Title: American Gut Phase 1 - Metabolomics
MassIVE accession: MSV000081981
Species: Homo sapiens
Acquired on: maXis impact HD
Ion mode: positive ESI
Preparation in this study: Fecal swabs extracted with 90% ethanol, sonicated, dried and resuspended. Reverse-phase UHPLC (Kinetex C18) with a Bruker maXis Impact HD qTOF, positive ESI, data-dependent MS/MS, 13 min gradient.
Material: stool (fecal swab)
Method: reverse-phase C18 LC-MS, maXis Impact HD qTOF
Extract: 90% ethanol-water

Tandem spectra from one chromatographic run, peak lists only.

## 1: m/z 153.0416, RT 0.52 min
153.0426 100
137.9416 5
136.0135 18
135.9460 16
128.0477 7
124.0406 8
115.0132 7
110.0353 6
95.0811 8

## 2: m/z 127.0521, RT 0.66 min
127.0493 14
120.9801 6
102.9738 29
84.9599 100

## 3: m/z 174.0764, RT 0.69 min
174.0779 75
165.0019 4
154.9447 7
142.9846 9
129.0708 14
128.0719 100
127.0350 8
116.0005 6
113.9397 5
109.1088 8
102.9495 5
100.0607 6
85.9651 4
84.9666 9

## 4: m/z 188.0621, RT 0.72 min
188.0620 100
181.9512 25
179.0267 28
163.9632 28
163.9416 63
161.9082 29
159.9690 23
149.0840 26
148.9770 46
145.9283 40
141.0729 23
131.1223 44
128.9499 30
119.9557 28
115.9806 32
114.9722 69

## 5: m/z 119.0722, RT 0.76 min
100.0289 100
78.9846 86

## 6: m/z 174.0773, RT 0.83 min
174.0778 57
170.9648 4
156.9612 5
151.9383 4
143.9956 4
137.9469 3
134.9423 5
129.9802 4
129.0724 5
128.0714 100
128.0172 6
109.1053 6
100.0745 10
88.0179 5
85.0511 4

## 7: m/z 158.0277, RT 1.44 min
158.0278 100
140.0694 5
135.9469 5
134.9914 6
125.0026 27
116.9789 28
114.9728 10
113.0319 6
113.0170 6
108.9623 5
106.9923 45
97.1008 6
84.0468 7

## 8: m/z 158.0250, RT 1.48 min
158.0286 100
153.9508 7
148.0210 8
146.9679 4
140.0128 8
129.0181 8
128.9488 11
127.9441 9
125.0046 16
116.9827 6
115.9722 8
113.0254 7
112.9387 8
106.9920 28
85.9295 6
84.0437 7
78.9971 6
74.9515 8

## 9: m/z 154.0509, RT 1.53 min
154.0510 100
126.0477 14
108.0495 7
108.0240 7

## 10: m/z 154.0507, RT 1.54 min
154.0515 100
151.0451 10
136.9406 9
132.0034 6

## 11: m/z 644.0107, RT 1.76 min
644.0133 100
641.0034 7
637.9715 3
583.4013 2
561.1530 4
550.4227 2
542.4648 3
530.5154 2
520.3838 3
498.9701 3
492.5080 2
443.3092 2
424.7115 2
370.0893 2
336.0044 3
321.2474 2
287.9687 2
170.9385 2

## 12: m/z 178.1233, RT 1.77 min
178.1239 100
175.0466 8
137.0685 4
134.0517 4
132.0037 5
120.9285 4
119.0482 20
115.9988 5
91.0558 10

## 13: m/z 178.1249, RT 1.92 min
178.1225 100
172.9522 7
167.0244 4
161.0228 6
158.9604 4
154.9934 6
135.9464 4
131.0032 7
130.9824 5
119.0485 18
101.0587 5
91.0578 15

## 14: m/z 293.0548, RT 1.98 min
293.0554 15
285.0848 7
277.2295 8
266.0491 9
265.0610 100
251.7955 8
247.0807 9
247.0470 42
229.0431 9
207.0565 10
185.9927 9
177.0440 10
164.0241 8
155.0687 10
151.0320 11
145.0146 8
133.0192 22
115.0072 11

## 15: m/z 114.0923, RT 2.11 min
114.0915 100
108.9587 3
100.9434 4
90.9480 15
87.0927 5

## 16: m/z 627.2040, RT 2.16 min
625.0349 20
624.0327 100
623.9476 8
623.8806 10
623.0108 13
542.3905 7
541.0165 9
534.1679 7
534.0863 8
478.0151 8
465.0909 8
423.1152 8
415.9845 20
352.9564 7
283.1285 7
244.9450 11
189.9558 8
188.0870 12

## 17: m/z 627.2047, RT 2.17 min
625.0310 11
624.0318 100
623.0526 16
560.0322 16
548.0657 14
403.1277 12
395.9791 12
352.9573 11
317.0306 10
298.0213 12
296.0728 10
291.9643 14
251.8453 10
227.9294 13
208.9672 10
168.0629 11
144.0645 10
128.0684 21

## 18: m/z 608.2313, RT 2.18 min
608.2228 35
505.6885 12
409.1824 15
403.1343 47
385.1245 14
288.1275 15
219.0720 12
218.0635 12
206.1004 13
204.0869 14
189.0960 17
188.0915 100
182.0457 41
170.0800 33
168.0670 47
138.0548 59
136.0395 12
128.0774 19

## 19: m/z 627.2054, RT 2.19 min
627.2062 15
625.0331 22
624.0339 100
623.9716 10
623.9180 16
579.0193 10
431.1690 14
403.1497 13
394.9846 16
393.0379 12
334.0415 11
332.9481 11
331.9544 13
316.0307 10
266.1414 11
263.9502 12
249.9581 14
141.0727 15

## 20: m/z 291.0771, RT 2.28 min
291.0771 59
289.0905 100
283.1314 7
277.0866 5
276.2325 8
273.1279 11
272.1246 6
269.0647 7
265.0939 8
249.1159 8
233.0732 8
232.0858 9
227.1232 6
221.0625 9
177.0453 20
168.1285 5
163.0295 14
151.0300 5

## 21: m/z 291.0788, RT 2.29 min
291.0831 31
289.0891 100
232.0864 3
231.0828 10

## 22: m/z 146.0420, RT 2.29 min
146.0424 100
142.9848 10
140.9843 6
135.0498 30
133.0353 28
126.0450 55
124.0283 7
119.0047 7
117.0383 10
116.9271 5
114.9722 4
113.0366 20
104.0340 22
77.0076 7

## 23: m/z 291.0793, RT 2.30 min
289.0896 100
231.0854 7

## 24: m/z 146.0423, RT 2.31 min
146.0427 100
136.9521 8
133.0356 23
126.0444 84
122.0251 17
120.0240 9
117.0388 13
114.9707 6
113.0385 13
103.0361 6
100.0286 7
95.0265 6

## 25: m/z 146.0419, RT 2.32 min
146.0417 100
139.0077 5
133.0272 11
129.0331 6
127.0752 9
126.0430 19
118.9492 6
117.0392 14
100.9899 5
95.0217 12
91.0240 7
88.9908 5
82.0582 9

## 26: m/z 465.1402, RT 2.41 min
465.1354 100
404.0354 8
403.2165 9
378.0331 8
366.2607 8
340.9186 7
330.9895 9
318.1303 8
313.0262 11
311.2275 7
309.1272 7
305.1507 8
243.0691 7
240.0920 8
219.0546 8
193.0415 8
153.0871 9
149.0976 7

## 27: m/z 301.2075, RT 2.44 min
284.1811 11
283.1751 100
221.1399 4
177.1130 17
133.0868 22
89.0602 37

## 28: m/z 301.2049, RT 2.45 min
284.1798 13
283.1754 100
195.1249 3
177.1119 15
134.0894 4
133.0867 26
89.0606 35

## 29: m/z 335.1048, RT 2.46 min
335.1057 84
333.1953 5
333.1154 100
275.1106 9
265.0983 3
251.0841 8
247.0882 3
233.0707 7
221.0685 3
208.0607 3
207.0473 4
195.0532 5
189.0449 4
145.0144 3

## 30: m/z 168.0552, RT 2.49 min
168.0551 100
166.0792 2
163.0267 2
155.0475 4
148.0564 4
147.0376 2
146.0417 5
139.0520 14
135.0535 1
132.9823 2
126.0437 13
125.9876 2
114.9716 3
108.0382 2
102.9731 2
95.0164 2
91.0239 2
84.9621 2

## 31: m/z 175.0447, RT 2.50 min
175.0451 100
163.0305 5
159.0336 2
155.0470 12
151.0237 2
150.0101 2
146.0421 24
145.8315 4
139.0589 2
133.0319 6
132.9804 3
132.9191 2
128.1061 2
126.0428 6
124.0268 2
117.0397 2
116.0607 2
100.0108 3

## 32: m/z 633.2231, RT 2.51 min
345.1171 100
327.1114 42
273.0971 85
237.0782 22
235.0813 86
219.0920 28
203.0824 13
201.0767 42
199.0581 33
175.0645 14
171.0631 25
169.0472 18
157.0491 24
145.0460 29
130.0590 22
129.0545 66
111.0451 56
83.0489 14

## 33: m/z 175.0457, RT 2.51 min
175.0432 100
158.0200 7
156.9610 9
155.0466 16
146.0428 37
139.0738 8
133.9312 5
133.0247 12
123.0298 8
115.9545 9
114.9706 7
107.0181 11
100.9908 9

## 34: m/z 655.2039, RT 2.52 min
655.2047 100
653.1568 7
585.0145 5
583.1787 7
496.0517 4
489.2712 5
450.4166 5
438.1239 10
437.1263 40
419.1222 6
369.0928 4
365.1100 11
353.2117 4
310.1889 5
302.9660 4
271.7398 5
243.0459 4
129.0555 5

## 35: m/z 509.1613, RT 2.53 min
509.1606 100
507.1913 13
480.5475 14
443.0281 9
401.1588 18
394.9926 11
367.1005 11
364.9814 10
337.1402 11
328.1897 10
327.1151 9
244.1100 10
242.0054 9
200.1182 9
181.0489 10
173.1303 9
162.9906 10
147.0068 12

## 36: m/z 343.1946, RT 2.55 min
300.0201 6
299.1601 4
280.0056 5
277.0070 5
274.9082 4
261.9923 4
251.1513 9
219.1403 6
188.0914 4
181.0726 8
180.0597 5
173.1007 18
172.0981 100
165.0937 5
144.1040 4
126.0919 33
124.0743 5
120.0431 4

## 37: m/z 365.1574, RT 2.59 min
363.1630 100
306.1597 3
305.1573 13

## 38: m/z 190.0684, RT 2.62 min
190.0676 100
181.0358 4
177.0500 2
168.0555 5
167.9743 1
165.9850 1
161.0671 29
148.0596 6
145.0205 2
139.0511 8
137.9897 2
126.0445 11
117.0370 4
113.0395 3
105.9665 1
104.0307 2
103.0371 4
86.0965 1

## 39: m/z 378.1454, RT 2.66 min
378.1482 100
348.9178 3
333.0265 4
331.1407 8
322.1380 3
321.0373 3
320.1352 16
319.1378 94
318.1296 4
277.0849 4
275.1151 8
261.1304 10
233.0696 4
227.2030 7
215.0216 4
168.9661 4
167.0946 8
144.9569 4

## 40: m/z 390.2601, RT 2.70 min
388.2548 16
373.2344 4
372.2309 21
371.2278 100
327.2043 3
221.1386 7
177.1126 18
134.0913 3
133.0867 41
89.0606 38

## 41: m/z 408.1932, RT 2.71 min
408.1922 100
350.1875 11
349.1843 56

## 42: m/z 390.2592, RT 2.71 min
388.2565 15
373.2319 4
372.2310 22
371.2281 100
327.2023 4
221.1389 5
177.1120 17
133.0864 39
89.0606 38

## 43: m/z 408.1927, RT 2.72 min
408.1924 100
350.1867 9
349.1834 52

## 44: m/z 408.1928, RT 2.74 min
408.1929 100
351.1878 3
350.1884 10
349.1828 62

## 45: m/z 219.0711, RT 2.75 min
219.0719 100
196.0562 3
191.0684 3
190.0699 34
189.0436 3
181.0606 11
168.0552 24
161.0664 10
159.0505 7
155.0496 7
146.0425 13
145.0175 6
139.0524 12
135.0499 3
133.0202 4
126.0459 10
111.0231 3
95.9784 3

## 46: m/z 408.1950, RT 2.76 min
408.1933 100
350.1872 10
349.1832 63

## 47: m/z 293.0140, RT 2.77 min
293.0143 100
291.1697 3
277.0395 3
255.1629 2
253.8475 3
250.9832 3
239.1737 4
230.0530 2
229.0174 3
215.1660 3
203.1114 2
167.1101 3
155.0688 3
125.0337 3

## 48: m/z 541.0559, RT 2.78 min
273.0276 10
272.0356 13
271.0320 100
156.0120 46

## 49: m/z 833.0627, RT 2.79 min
563.0388 19
311.0210 4
295.0106 9
294.0169 13
293.0142 100

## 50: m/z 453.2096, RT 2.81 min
453.2129 14
451.2149 100
393.2101 14

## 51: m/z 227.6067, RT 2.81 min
215.0626 13
207.0568 22
206.0953 13
205.0909 100
205.0447 7
189.0461 42
186.9600 10
184.9334 9
183.0778 51
174.0780 8
167.0560 11
163.0287 28
161.0654 72
161.0377 7
148.0563 8
145.0175 10
139.0530 24
136.1134 7

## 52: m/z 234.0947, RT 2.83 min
234.0945 100
212.0803 4
206.0969 3
205.0916 18
196.0862 3
189.0450 6
183.0774 20
177.0430 3
174.0711 9
168.0533 5
163.0281 4
161.0668 21
152.0613 7
148.0562 5
146.0425 3
145.0172 2
139.0513 10
126.0443 3

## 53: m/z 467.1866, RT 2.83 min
467.1862 100
465.1958 40
409.1765 2
408.1857 1
407.1873 5
365.1531 4
349.1789 1
291.1129 1
277.0968 5
259.0863 1
233.0705 4
207.0549 2
189.0427 2
177.0465 1
163.0270 3
145.0190 2

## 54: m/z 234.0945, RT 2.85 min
234.0940 100
212.0853 5
207.0526 7
205.0923 23
195.0842 4
183.0806 30
181.0647 4
177.0455 3
176.0631 3
174.0758 8
168.0551 4
161.0655 24
152.0580 4
148.0544 3
146.0393 8
145.0190 8
139.0514 12
109.0578 3

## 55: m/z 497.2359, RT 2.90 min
497.2371 100
495.2404 61
438.2373 4
437.2356 10

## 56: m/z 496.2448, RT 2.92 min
496.2452 100
438.2396 11
437.2363 58

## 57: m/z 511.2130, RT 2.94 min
511.2146 38
509.2206 100
451.2158 17
393.2096 6

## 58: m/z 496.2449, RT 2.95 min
496.2456 100
438.2385 9
437.2361 53

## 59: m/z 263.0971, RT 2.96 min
263.0973 100
240.0903 7
234.0926 16
225.0878 15
212.0815 9
207.0520 7
203.0802 6
190.0705 14
183.0806 11
181.0643 19
177.0447 7
174.0752 5
168.0542 18
161.0671 8
159.0523 14
159.0338 6
148.0566 5
146.0421 16

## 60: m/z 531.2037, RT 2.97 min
531.2031 100
529.2440 2
529.1818 4
528.2198 2
513.1221 1
511.1935 2
490.2428 1
487.2155 3
474.2025 3
474.0765 1
473.1986 30
470.9704 1
429.1974 1
428.1744 1
408.8299 1
407.9781 1
327.1352 1
292.9039 1

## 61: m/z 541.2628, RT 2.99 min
541.2610 100
539.2692 6
496.1634 1
481.2622 1
479.8203 1
459.3033 1
437.1456 1
427.0295 1
409.2955 1
363.2004 1
327.0366 1
301.1183 1
290.9429 1
252.1007 1
229.1618 1
200.0060 1
182.0838 1
180.9322 1

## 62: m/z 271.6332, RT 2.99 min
251.0821 46
249.1175 100
240.1051 9
234.0725 10
233.0681 42
231.0482 9
227.1036 34
207.0555 49
205.0890 21
196.0870 18
189.0450 30
183.0787 21
174.0728 15
163.0304 13
161.0651 22
156.0154 10
145.0176 21
139.0530 12

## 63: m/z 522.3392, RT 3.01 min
522.3378 6
520.3326 88
505.3120 5
504.3095 21
503.3064 100
459.2812 4
265.1655 5
221.1393 7
177.1118 20
133.0866 46
89.0606 43
87.0449 3

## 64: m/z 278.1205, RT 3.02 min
278.1208 100
251.0860 6
249.1151 10
247.1012 6
227.1023 16
207.0556 6
205.0938 15
203.0769 11
196.0851 12
183.0788 17
181.0623 9
174.0721 9
168.0544 11
161.0648 12
159.0495 7
146.0423 17
139.0521 9
133.0331 6

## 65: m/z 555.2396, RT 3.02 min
555.2390 100
553.2473 68
496.2453 2
495.2394 9
437.2366 5
277.0936 3
251.0806 2

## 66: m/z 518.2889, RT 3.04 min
518.2891 17
503.3080 40
323.1708 8
279.1437 11
265.1626 8
235.1177 18
221.1389 16
219.1214 7
207.1219 9
191.0924 21
177.1120 58
175.0966 10
147.0652 18
133.0868 91
131.0708 10
103.0398 100
89.0606 73
87.0449 25

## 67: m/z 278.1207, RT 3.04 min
278.1204 100
251.0820 6
249.1198 8
234.0799 4
233.0664 10
227.1026 12
225.0948 8
218.0984 7
205.0920 15
196.0857 13
183.0790 6
181.0635 9
174.0746 5
168.0558 18
161.0657 11
159.0511 10
145.0192 5
103.0413 5

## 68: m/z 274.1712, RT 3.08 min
274.1673 35
264.1367 17
258.1107 12
252.0482 13
251.0854 12
185.0744 15
177.1133 39
168.1130 20
164.0719 18
155.1002 12
146.0951 21
133.0842 95
126.0922 15
124.0773 18
118.0894 20
89.0597 100
87.0463 20
80.0555 66

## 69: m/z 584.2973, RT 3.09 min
584.2973 100
527.2953 2
526.2915 11
525.2885 44

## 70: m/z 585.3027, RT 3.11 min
585.2977 7
583.2935 100
526.2930 3
525.2882 13

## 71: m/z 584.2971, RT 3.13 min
584.2961 100
527.2902 5
526.2903 15
525.2890 65
481.2564 3

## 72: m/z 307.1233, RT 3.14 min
307.1224 100
305.1625 5
284.1191 7
277.0950 4
269.1140 8
256.1100 15
247.1067 6
207.0518 4
203.0740 7
190.0690 6
181.0619 11
177.1113 11
177.0632 4
168.0571 11
166.0927 12
144.0742 6
133.0878 17
89.0623 11

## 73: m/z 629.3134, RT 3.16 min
629.3163 26
627.3201 100
570.3199 5
569.3121 14

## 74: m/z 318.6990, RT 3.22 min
221.1394 8
199.1258 6
178.1198 4
177.1132 45
168.1073 3
155.0994 28
146.0945 11
134.0894 5
133.0870 72
131.0718 4
124.0814 24
111.0750 8
102.0685 17
90.0629 6
89.0605 100
87.0452 4
80.0555 24
